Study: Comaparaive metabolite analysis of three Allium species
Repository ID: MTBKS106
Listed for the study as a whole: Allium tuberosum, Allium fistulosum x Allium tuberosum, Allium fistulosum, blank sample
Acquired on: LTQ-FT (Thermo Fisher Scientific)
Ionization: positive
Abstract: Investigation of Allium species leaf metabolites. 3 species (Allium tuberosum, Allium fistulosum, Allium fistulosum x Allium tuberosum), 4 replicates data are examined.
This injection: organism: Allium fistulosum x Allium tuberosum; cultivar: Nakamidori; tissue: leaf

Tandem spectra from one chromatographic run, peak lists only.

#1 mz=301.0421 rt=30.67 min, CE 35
129.1492 175
171.1763 107
179.1076 129
183.1778 124
210.2315 195
243.1668 698
245.0444 329
247.1078 151
254.2813 197
255.1258 258
257.0243 228
259.1898 210
259.9563 979
279.0289 123
280.0721 257
282.1543 260
283.2443 748
285.1112 999

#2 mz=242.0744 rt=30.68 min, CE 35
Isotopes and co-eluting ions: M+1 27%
118.0652 119
166.9320 91
170.0415 73
171.0897 143
172.2220 128
178.0225 147
185.9296 345
200.1748 114
200.9344 703
204.1197 298
206.1242 262
212.0065 377
214.1915 131
219.1486 107
220.2785 168
224.1533 999
225.1295 178
233.0608 250

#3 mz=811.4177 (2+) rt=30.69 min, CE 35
666.0770 110
679.8961 270
680.6299 268
722.6779 135
727.7427 43
736.5802 999
737.4335 184
788.0605 168
789.0089 74
793.1151 75
794.0657 55
801.6954 53
994.4625 39
1065.4557 73
1164.5515 155
1165.5320 91
1221.5391 63
1222.5635 46

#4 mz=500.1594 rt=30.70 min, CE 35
204.0388 62
278.0363 71
338.8236 72
412.4893 99
418.8224 68
419.8393 70
441.4585 60
454.0533 255
457.0556 82
458.9834 508
468.2381 84
469.1106 99
481.2831 116
482.1293 122
483.5804 169
484.3537 579
485.1547 999
491.8271 60

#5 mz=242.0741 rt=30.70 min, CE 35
167.0908 139
168.1740 220
180.1540 105
184.0814 101
186.2204 144
196.1278 149
198.1084 229
198.9825 238
200.1741 96
201.0765 601
202.1633 134
204.0574 144
205.2384 112
206.0171 172
214.1656 103
219.0735 148
224.1530 999
232.7861 224

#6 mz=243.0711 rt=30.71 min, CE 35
157.1443 27
169.1933 30
193.1634 22
197.1058 30
199.0206 89
202.0260 38
225.1485 999
230.8823 28

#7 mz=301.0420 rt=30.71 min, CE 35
129.1268 677
175.0706 168
187.0364 168
209.0186 189
228.0100 234
229.0411 248
236.7846 335
242.9969 563
252.9653 181
255.2067 499
256.0418 263
257.0617 435
259.7298 999
260.9288 174
279.9865 308
281.9692 560
283.1794 439
285.0389 494

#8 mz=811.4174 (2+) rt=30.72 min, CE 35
665.7816 62
666.6171 67
680.1284 465
681.0355 65
722.6077 100
727.9299 39
736.6290 999
737.5782 167
788.1116 221
789.2599 33
793.4236 70
801.8461 59
1065.5607 67
1066.4634 44
1164.5028 167
1165.4971 127
1221.5182 58
1222.5574 38

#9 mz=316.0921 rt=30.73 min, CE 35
132.1606 280
137.1140 211
184.0786 315
204.2341 273
244.2640 253
259.9979 162
260.9829 999
263.0209 159
269.9432 484
271.1343 296
273.1025 668
279.0801 387
279.9937 373
287.7380 733
300.1009 147
301.1135 153
306.8871 570
307.6937 322

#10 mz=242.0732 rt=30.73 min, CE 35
96.0635 216
121.1451 211
157.2046 418
159.0679 113
182.1403 146
196.0026 309
199.9043 448
201.1165 999
204.0145 666
206.0820 231
212.2526 414
214.0105 402
215.1488 103
224.1489 825
225.1314 517
226.7999 180
227.7486 188
236.7823 232

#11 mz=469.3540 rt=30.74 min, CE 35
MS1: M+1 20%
295.0013 67
303.2950 87
339.6711 100
344.9143 86
355.0032 143
378.7656 100
387.9894 68
424.2890 149
425.1068 272
426.0361 165
428.0560 150
432.8674 129
438.1880 66
441.0384 107
451.1208 456
452.9195 999
454.0250 580
455.0691 83

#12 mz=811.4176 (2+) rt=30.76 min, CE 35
665.7604 129
666.5038 103
679.8798 477
680.4865 503
722.4872 173
723.2051 70
736.2907 999
737.0246 947
788.1546 289
789.1125 69
793.6942 140
801.6819 110
994.4214 72
1065.5010 113
1164.5208 230
1165.4999 154
1221.4828 97
1222.5530 75

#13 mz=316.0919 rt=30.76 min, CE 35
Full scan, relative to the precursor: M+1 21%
135.1204 129
203.0535 410
221.0924 195
222.9684 235
242.1422 168
256.0136 156
260.0114 229
260.9604 431
270.2195 464
273.3365 760
274.9323 713
279.7731 221
288.0239 999
290.7876 320
295.0178 287
298.1565 935
299.0273 239
300.0416 549

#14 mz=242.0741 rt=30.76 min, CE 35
149.0976 74
157.1284 315
157.8475 197
168.1340 127
168.9683 91
184.2211 111
185.1776 112
198.1356 70
200.0587 125
201.0127 999
204.1477 117
213.9562 150
221.7754 164
224.2856 608
225.2457 188
230.0081 155
232.0188 139
233.9813 227

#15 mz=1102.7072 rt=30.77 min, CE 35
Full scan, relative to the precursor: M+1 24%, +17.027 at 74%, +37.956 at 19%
339.3558 78
485.3630 168
486.2914 196
487.3320 77
504.3116 57
607.3643 115
608.2654 82
647.2269 251
648.3075 318
665.2626 816
666.3973 999
892.4886 132
893.3315 86
971.3954 59
989.6108 52
1043.3434 51
1044.4236 251
1084.6265 390

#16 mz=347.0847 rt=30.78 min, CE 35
132.0006 109
166.9842 195
235.2841 172
241.1926 164
251.2024 104
268.9597 102
283.0890 138
299.1102 113
300.2070 157
301.1902 520
303.7664 143
305.3724 112
320.0217 168
322.0889 352
328.2538 999
329.3535 938
332.0775 130
337.8789 228

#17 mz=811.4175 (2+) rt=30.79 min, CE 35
665.7996 67
666.5300 72
680.0764 409
681.0281 92
722.3666 71
723.0806 90
728.4683 36
736.5778 999
737.4769 200
788.0936 177
788.9835 47
793.6246 58
801.6158 54
1065.5237 61
1164.5596 135
1165.5526 87
1221.5927 59
1222.6626 39

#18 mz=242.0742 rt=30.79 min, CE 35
144.9304 120
167.0368 197
168.0987 116
182.2053 162
191.1719 199
195.9773 118
200.0602 767
201.0180 855
203.9451 682
206.1521 343
208.0136 137
214.1212 800
218.8402 120
222.1668 110
223.0784 241
224.0976 999
226.0934 118
234.0072 618

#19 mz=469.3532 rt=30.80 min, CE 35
246.9590 87
297.1414 86
325.2211 78
348.7293 140
353.0618 79
354.9558 130
374.8420 67
377.0713 92
381.3220 63
423.0403 126
425.0025 386
426.0009 207
426.9627 166
427.8517 64
451.0766 436
451.8076 204
452.9868 999
454.0489 546

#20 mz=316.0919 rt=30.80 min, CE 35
216.2564 138
261.1191 517
270.3350 295
271.3311 178
273.0093 999
273.9802 221
274.9427 480
283.3130 391
288.0102 411
294.8816 164
297.3181 205
298.2761 633
299.2885 316
299.9705 409
301.0387 129
302.2202 147
308.3786 355
313.9190 211

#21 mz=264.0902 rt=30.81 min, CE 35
190.0258 117
201.9082 22
217.9862 54
235.9965 26
246.2204 28
248.9631 999
250.1368 23

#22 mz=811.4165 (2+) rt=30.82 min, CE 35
666.0925 105
680.1270 451
681.0914 86
722.5857 129
736.5991 999
737.5579 148
788.1039 175
788.9988 53
793.1912 63
794.0969 41
802.0596 55
994.3945 48
1065.5436 75
1066.5618 49
1164.5540 158
1165.5967 120
1221.4927 78
1222.5299 52

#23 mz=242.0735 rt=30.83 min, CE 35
88.0520 120
130.1577 99
130.9497 103
168.0896 92
178.2095 157
185.1376 191
196.1581 260
197.0816 244
201.0043 446
204.1332 530
206.0338 154
209.2505 120
212.0102 262
214.0523 390
220.9081 201
223.9527 999
225.1728 349
233.0775 246

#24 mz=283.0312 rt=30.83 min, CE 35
247.1990 27
251.0695 57
264.9523 62
266.1287 216
267.0340 999
268.0386 45

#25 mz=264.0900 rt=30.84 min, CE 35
190.0198 118
218.0000 75
223.0828 75
236.0531 36
241.0444 27
246.1509 51
248.9814 999
251.0330 30
254.8987 34

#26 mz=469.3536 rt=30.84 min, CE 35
241.9429 81
324.9398 100
352.8195 81
355.0406 103
362.8676 158
397.1167 71
414.3935 96
423.0511 186
424.2682 145
425.2043 400
426.1401 69
437.0179 155
441.4590 79
451.1678 450
452.9456 999
453.9234 430
454.9434 102
455.7721 80

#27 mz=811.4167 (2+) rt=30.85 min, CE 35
666.0824 104
680.0888 471
681.0123 92
722.5941 136
727.8466 63
736.5833 999
737.5743 177
788.1154 192
789.0656 58
793.2999 57
794.0953 39
801.7502 64
1065.4902 68
1066.5552 41
1164.5588 171
1165.4976 101
1221.5172 49
1222.5544 48

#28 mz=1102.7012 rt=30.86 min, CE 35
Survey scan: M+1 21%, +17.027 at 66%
485.3665 233
486.3191 185
487.1910 53
504.3032 59
607.1714 79
608.3279 93
647.3311 236
648.3677 297
665.2255 987
666.3795 999
892.4227 76
893.3942 122
971.0392 57
989.5000 66
1044.5333 235
1074.4651 55
1083.6111 91
1084.7358 380

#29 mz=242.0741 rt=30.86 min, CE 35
90.9454 216
140.0345 202
141.1006 158
153.0054 108
157.0205 256
158.1740 155
172.2252 121
180.2143 166
196.0073 497
200.7751 999
204.0627 596
205.9752 162
211.0045 176
212.1960 254
214.1800 345
223.1967 347
224.0300 594
233.2132 149

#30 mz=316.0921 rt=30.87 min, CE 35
177.1759 327
197.2396 357
204.0621 347
239.7630 309
248.8538 526
261.0508 711
268.3082 349
270.1234 476
272.1752 428
274.2866 557
275.1342 448
284.0730 347
288.1126 973
292.7643 531
297.3133 999
298.1739 952
299.1817 466
307.9782 317

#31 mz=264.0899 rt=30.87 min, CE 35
190.0179 114
218.1088 58
222.9420 52
235.9183 37
237.0381 29
247.1170 32
248.9775 999
249.9615 26
250.9915 28

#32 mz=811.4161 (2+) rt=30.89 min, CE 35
666.0363 114
680.0729 467
680.8858 67
722.5366 96
727.7194 38
736.5800 999
737.4847 145
787.8375 117
788.6080 112
793.2156 73
794.2534 39
801.7761 49
1065.5254 69
1066.5405 45
1164.5380 156
1165.5244 94
1221.5411 53
1222.5435 40

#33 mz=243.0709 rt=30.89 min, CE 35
103.0342 20
161.1994 27
179.1680 22
197.0174 34
202.0398 208
222.0156 31
222.7444 20
225.1799 999
234.7863 171

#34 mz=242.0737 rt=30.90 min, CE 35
138.0679 152
143.0419 241
158.1263 383
173.1003 158
179.1226 255
185.0976 202
193.8359 194
198.2471 178
199.0000 323
201.0314 372
204.0202 415
207.8497 331
212.8539 325
214.1808 260
224.1809 999
225.1775 584
227.1143 205
230.1896 868

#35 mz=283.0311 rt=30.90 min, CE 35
219.1273 24
247.1752 21
251.0111 60
265.1024 60
266.0081 175
267.0384 999
268.0260 31

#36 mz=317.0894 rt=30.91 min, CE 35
214.9687 116
223.1361 114
237.8300 408
242.9967 831
253.0323 266
256.7811 264
261.0386 284
271.1357 999
272.9895 170
275.8445 608
276.8810 208
288.8526 363
298.2695 271
299.0627 505
300.9893 238
301.6976 176
307.7594 399
308.9141 436

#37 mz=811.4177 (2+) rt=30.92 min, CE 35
665.7917 79
666.5369 85
680.1161 527
681.1270 80
722.3658 61
723.0975 80
727.6965 50
736.5693 999
737.4490 152
788.0742 137
789.1083 43
793.1540 84
794.1181 44
801.7917 68
1065.4437 64
1164.5271 171
1165.5444 101
1221.5553 70

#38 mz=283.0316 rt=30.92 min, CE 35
218.9538 36
249.9749 21
251.1356 74
265.2686 71
266.0659 155
267.0171 999
267.9651 21

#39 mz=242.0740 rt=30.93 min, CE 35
132.1457 323
150.1975 123
157.1775 268
164.1911 134
176.1652 279
178.2071 303
182.0801 176
196.1927 300
197.0978 230
201.0699 602
204.1052 670
205.1912 369
206.1328 322
211.9713 412
218.9733 224
223.2546 532
224.2064 999
233.9686 282

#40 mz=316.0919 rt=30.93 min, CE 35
133.0920 127
208.9039 164
212.9546 139
243.0609 235
245.1803 149
260.2784 157
261.1407 210
269.9801 250
273.1477 736
275.0816 236
277.1186 183
286.2014 121
288.0918 425
288.8708 162
293.0321 139
297.2405 999
298.0912 407
307.7831 467

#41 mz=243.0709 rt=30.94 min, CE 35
146.8865 25
169.0933 32
197.1934 52
199.2274 55
201.0048 31
202.0689 112
212.0734 29
225.1991 999
236.1463 51

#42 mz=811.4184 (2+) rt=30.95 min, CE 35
665.8397 134
666.4453 109
679.8087 455
680.4240 344
681.0485 125
722.7120 233
736.3774 999
737.0353 897
787.8080 158
788.6349 196
793.1863 136
802.1104 74
1065.4656 114
1066.5220 74
1164.5107 258
1165.5652 181
1221.5635 105
1222.5708 71

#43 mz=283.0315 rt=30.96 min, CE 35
218.9954 26
247.2355 25
251.1258 64
264.3177 21
265.1262 52
266.0190 160
266.9911 999
268.1127 40

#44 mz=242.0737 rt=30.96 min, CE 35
130.1462 118
145.0438 101
168.0671 110
177.2067 179
181.1272 163
182.0679 80
184.1950 131
197.1533 101
198.0928 275
200.8046 999
202.0519 122
204.0471 76
210.1686 74
224.1967 761
225.2357 106
229.8268 183
233.2053 205
238.9448 167

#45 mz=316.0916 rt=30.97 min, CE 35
184.1659 210
236.1095 124
255.1256 210
256.1522 214
258.1789 224
261.0634 270
264.1914 149
269.3127 139
270.2077 251
272.3107 277
275.1169 576
278.9997 259
286.3486 169
288.1479 128
297.3414 233
298.1458 999
302.1986 125
308.0726 138

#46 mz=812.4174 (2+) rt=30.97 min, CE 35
666.7711 173
680.1481 233
680.9626 537
722.6666 68
723.5727 161
736.7571 427
737.3646 999
738.0039 416
789.0295 340
793.8018 61
794.5078 124
803.0504 72
1066.4611 73
1164.4900 61
1165.5400 122
1166.5262 186
1167.5291 61
1223.5420 85

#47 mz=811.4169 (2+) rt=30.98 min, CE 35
665.8032 81
666.4929 120
680.0279 761
681.0152 138
722.5923 222
727.8134 53
736.3867 999
737.0999 991
788.1172 260
789.1282 76
793.7018 138
801.7095 116
994.3510 71
1065.4685 133
1164.5426 264
1165.5377 143
1221.5894 123
1222.7141 54

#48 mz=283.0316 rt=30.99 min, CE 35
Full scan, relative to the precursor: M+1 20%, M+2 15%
218.9733 30
247.2722 22
251.0880 66
265.1954 85
266.1407 292
267.0464 999
268.0978 20
269.1220 20

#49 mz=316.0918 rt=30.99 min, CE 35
206.7551 156
210.8530 119
226.1504 351
261.0198 410
273.1140 550
275.0620 375
278.9831 236
280.0814 293
288.0532 318
293.7722 331
295.2456 259
296.0632 188
297.1798 402
298.1727 999
303.7257 206
306.7819 298
307.9401 265
311.0296 483

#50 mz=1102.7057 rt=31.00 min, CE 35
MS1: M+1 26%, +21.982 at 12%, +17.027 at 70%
485.3026 215
486.2665 257
487.2539 88
607.3487 105
608.4487 107
647.2412 248
648.2824 319
665.2917 842
666.3236 999
892.4221 139
893.2653 88
971.5208 56
989.5496 67
1043.5984 140
1044.4700 261
1074.5970 55
1083.6443 125
1084.6926 354

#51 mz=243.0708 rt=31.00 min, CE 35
76.9909 20
81.0608 21
101.9668 33
129.1449 25
169.2023 43
186.1537 30
190.1874 30
193.1648 50
199.0781 55
200.1076 24
201.9882 188
215.0536 32
222.2340 46
225.1140 999
235.0831 267
239.0559 23

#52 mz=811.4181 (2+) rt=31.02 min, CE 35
666.1220 133
680.1116 520
680.9922 110
722.3163 64
723.0171 63
736.5738 999
737.4255 180
787.8392 91
788.6767 168
793.5612 78
801.6159 69
994.4275 49
1065.4880 78
1066.5623 46
1164.5520 179
1165.5999 119
1221.5547 71
1222.5066 53

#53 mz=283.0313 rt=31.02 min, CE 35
247.0521 22
251.0704 44
265.2914 76
266.0647 191
267.0273 999
268.1064 36

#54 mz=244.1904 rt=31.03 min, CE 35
202.0494 28
226.1429 999

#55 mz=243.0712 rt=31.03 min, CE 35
88.1161 63
125.0078 36
131.1328 59
168.9658 40
183.2153 36
197.0911 93
198.9583 102
201.9841 204
208.8842 27
213.2070 35
215.0836 30
218.8816 38
219.8314 52
222.2514 103
225.1791 999
230.9029 69
233.0571 46
235.0626 379

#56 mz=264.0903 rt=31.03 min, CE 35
190.0044 78
217.8847 27
236.0674 34
236.9298 21
246.2132 31
247.2078 22
248.9317 999
251.0496 27

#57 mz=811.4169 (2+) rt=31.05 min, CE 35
666.0215 113
680.1865 509
722.6795 109
727.6335 61
736.5779 999
737.4807 213
787.8416 88
788.5181 132
793.1658 74
793.8868 46
801.7449 60
994.4745 39
1065.5079 72
1066.5502 39
1164.5515 150
1165.5497 89
1221.5923 53
1222.6464 42

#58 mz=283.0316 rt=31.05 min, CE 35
251.1057 48
265.1982 39
266.1207 175
267.0869 999
268.0382 32

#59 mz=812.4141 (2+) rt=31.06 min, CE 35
666.3069 69
666.9851 155
680.5995 670
681.4808 159
723.6743 129
736.6510 325
737.3350 999
738.0219 425
788.9804 296
794.0655 117
802.3849 62
803.1203 73
1066.6499 67
1067.5725 58
1164.5515 65
1165.5267 132
1166.5321 154
1223.5549 68

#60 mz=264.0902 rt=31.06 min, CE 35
181.0661 27
190.0186 200
218.1234 93
223.1254 82
235.8557 65
248.9843 999
250.0147 24
251.0916 36

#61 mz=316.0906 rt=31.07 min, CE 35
135.1348 91
229.7567 120
242.0477 112
259.2526 100
261.0103 315
272.2983 169
273.1487 566
274.9540 185
279.9850 96
288.1322 221
294.1407 127
295.0616 282
297.1145 267
298.0635 999
299.0129 195
300.9882 244
308.3694 110
309.7510 105

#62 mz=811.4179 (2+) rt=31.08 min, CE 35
665.7803 39
666.4987 95
679.8227 268
680.5549 390
722.6712 123
736.6180 999
737.4958 224
787.7881 71
788.4788 166
793.1577 55
793.7675 41
801.7176 43
994.4345 44
1065.5078 72
1164.4722 148
1165.4915 130
1166.5652 35
1221.4486 70

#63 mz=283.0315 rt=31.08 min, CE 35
251.0104 75
264.9633 60
266.0804 157
267.0511 999
268.0582 34

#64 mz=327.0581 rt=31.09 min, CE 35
105.0439 34
113.1141 27
121.0162 52
147.0021 137
163.0074 822
179.0201 118
194.9480 30
235.9585 107
236.8819 999
250.8923 95
269.1140 21
270.2185 40
281.0247 86
283.0792 36
284.1248 79
285.3375 27
309.1486 80

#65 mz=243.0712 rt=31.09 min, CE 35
99.9935 29
155.1770 38
169.1087 23
183.0101 25
187.0365 45
199.1408 83
201.1984 32
202.0531 200
205.0803 83
207.1498 71
208.2515 55
211.7938 61
225.1991 999
227.2889 47
228.1485 30

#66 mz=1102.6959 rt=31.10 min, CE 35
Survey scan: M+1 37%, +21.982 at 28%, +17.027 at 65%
339.1757 84
485.2788 216
486.3311 199
487.2943 67
504.3163 68
607.3093 148
608.4273 75
647.2737 242
648.2561 268
665.2171 999
666.3317 815
891.8035 73
892.5411 83
893.4456 98
1043.4058 88
1044.4761 237
1083.7886 152
1084.6731 331

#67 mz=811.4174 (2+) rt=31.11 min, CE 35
665.7673 70
666.5576 102
680.1135 516
681.0178 88
722.4124 83
723.2150 71
736.5919 999
737.4781 226
788.1321 193
789.1766 55
793.1083 80
794.0862 64
801.6403 65
1065.4926 87
1066.5492 54
1164.5786 165
1165.5833 92
1221.6071 70

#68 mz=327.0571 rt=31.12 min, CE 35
105.0770 25
120.9976 37
147.0570 141
162.9543 736
179.0701 130
194.8088 27
236.7713 999
251.0355 45
270.2346 20
281.1024 56
283.1855 23
284.0283 31
285.8927 37
309.1809 59

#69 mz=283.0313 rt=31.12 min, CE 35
247.1867 25
251.0546 46
265.1377 51
266.0905 149
267.0437 999
268.0354 29

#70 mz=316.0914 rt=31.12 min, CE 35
177.1255 149
211.9178 118
221.9762 166
232.2487 110
256.2505 261
258.0712 169
260.9999 452
268.2388 139
270.0828 206
272.3264 107
274.7295 582
280.0860 207
288.2222 729
294.1885 286
297.2787 337
298.0168 999
300.2051 125
304.3707 139

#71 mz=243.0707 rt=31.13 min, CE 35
97.1295 64
159.0711 39
180.0124 39
181.0636 54
184.9048 73
187.2224 52
193.0928 56
194.8510 51
201.9917 275
207.0595 59
223.1888 60
225.1276 999
227.1992 47
229.1932 48
230.9445 88
234.1166 134
235.2477 284
236.0097 73

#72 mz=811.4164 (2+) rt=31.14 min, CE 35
665.8769 123
666.5753 114
679.8447 411
680.5659 429
722.6494 135
727.6551 73
736.3619 999
737.0679 812
787.8264 131
788.4271 208
789.1537 77
793.1859 127
801.6999 148
1065.4646 90
1164.6056 266
1165.6069 154
1221.5544 110
1222.5753 79

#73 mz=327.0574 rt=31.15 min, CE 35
104.9672 30
121.0553 32
147.0635 135
163.0390 676
179.0109 104
194.9983 21
236.7375 999
250.9257 34
281.1428 31
284.0432 31
308.3694 21
309.2325 47

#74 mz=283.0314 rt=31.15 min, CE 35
218.9035 25
247.1592 23
251.0024 54
265.1249 70
266.0959 116
267.0447 999
268.1233 32
